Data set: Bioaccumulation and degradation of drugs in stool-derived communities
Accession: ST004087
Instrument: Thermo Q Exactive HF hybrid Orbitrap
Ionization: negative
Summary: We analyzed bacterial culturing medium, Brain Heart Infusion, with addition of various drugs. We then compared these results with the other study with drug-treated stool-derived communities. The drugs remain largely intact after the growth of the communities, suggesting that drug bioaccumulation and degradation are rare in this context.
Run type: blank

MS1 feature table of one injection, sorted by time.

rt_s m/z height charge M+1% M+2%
210 121.9037 2.3e4 - - -
210 111.0079 7.2e4 - - -
210 358.8413 2.7e4 - - -
210 132.8995 2.7e4 - - -
210 215.9139 2.6e4 - - -
210 152.9039 2.2e4 - - -
210 174.9257 1.1e5 - - -
210 200.8507 3.1e4 - - -
210 234.1579 2.9e4 - - -
210 330.9375 2.4e4 - - -
210 348.8592 2.4e4 - - -
210 146.0241 2.4e4 - - -
210 185.0814 2.3e4 - - -
210 254.9265 2.1e4 - - -
210 228.1239 2.0e4 - - -
211 119.0341 2.0e5 - - -
211 171.9311 5.4e4 - - -
211 165.8939 4.6e4 - - -
211 226.9090 2.8e4 - - -
211 349.8675 2.6e4 - - -
211 158.0452 2.4e4 - - -
211 163.8967 1.3e5 - - -
211 290.9453 9.8e4 - - -
211 357.9241 3.1e4 - - -
211 89.9248 3.0e4 - - -
211 146.9704 2.2e4 - - -
212 140.9853 6.5e4 - - -
212 190.9720 3.4e4 - - -
212 61.9784 2.8e4 - - -
212 349.0128 2.1e4 - - -
212 69.0053 2.8e4 - - -
212 92.0245 2.5e4 - - -
212 216.9281 2.2e4 - - -
212 145.9260 2.2e4 - - -
212 215.0094 2.9e4 - - -
212 259.8163 2.9e4 - - -
212 265.8771 2.4e4 - - -
212 162.9132 2.2e4 - - -
213 147.9262 9.7e4 - - -
213 128.0090 2.9e4 - - -
213 352.9196 2.5e4 - - -
213 194.9054 2.3e5 - - -
213 113.0057 1.6e5 - - -
213 130.9357 3.7e4 - - -
213 152.9962 2.8e4 - - -
213 186.1130 2.7e4 - - -
213 171.9464 2.4e4 - - -
213 125.0430 2.3e4 - - -
213 140.0346 2.1e4 - - -
213 239.0146 2.1e4 - - -
213 199.8506 1.2e5 - - -
213 111.0079 6.7e4 - - -
213 236.8872 3.5e4 - - -
213 254.8526 3.0e4 - - -
213 406.8470 2.4e4 - - -
213 163.0143 2.3e4 - - -
213 211.9141 2.1e4 - - -
213 138.9061 2.1e4 - - -
213 293.1762 2.1e4 - - -
213 256.9004 2.1e4 - - -
214 130.0603 3.5e4 - - -
214 257.8464 2.5e4 - - -
214 68.9847 2.4e4 - - -
214 123.0192 2.2e4 - - -
214 114.9332 2.0e5 - - -
214 343.8934 4.2e4 - - -
214 233.8818 2.1e4 - - -
214 157.9306 2.4e4 - - -
214 100.9511 4.6e4 - - -
214 198.8942 2.7e4 - - -
214 86.0238 2.4e4 - - -
214 153.0298 2.4e4 - - -
215 101.9329 2.4e5 - - -
215 128.0618 3.3e4 - - -
215 292.9447 2.1e4 - - -
215 318.8019 2.0e4 - - -
215 115.8981 4.2e4 - - -
215 172.9101 3.6e4 - - -
215 103.9362 3.5e4 - - -
215 226.9657 2.6e4 - - -
215 248.9782 2.6e4 - - -
215 245.8947 2.2e4 - - -
215 271.0212 2.8e4 - - -
215 157.0500 2.4e4 - - -
215 129.0297 2.3e4 - - -
215 197.8944 2.2e4 - - -
216 128.0606 3.0e4 - - -
216 325.8621 2.8e4 - - -
216 131.0455 2.1e4 - - -
216 162.9132 3.0e4 - - -
216 97.9304 2.8e4 - - -
216 102.9328 2.5e4 - - -
216 214.9094 2.5e4 - - -
216 340.8358 2.3e4 - - -
216 194.9460 2.3e4 - - -
216 184.9155 1.4e5 - - -
216 260.9162 9.9e4 - - -
216 286.8412 2.9e4 - - -
216 349.8673 2.6e4 - - -
216 72.9922 2.5e4 - - -
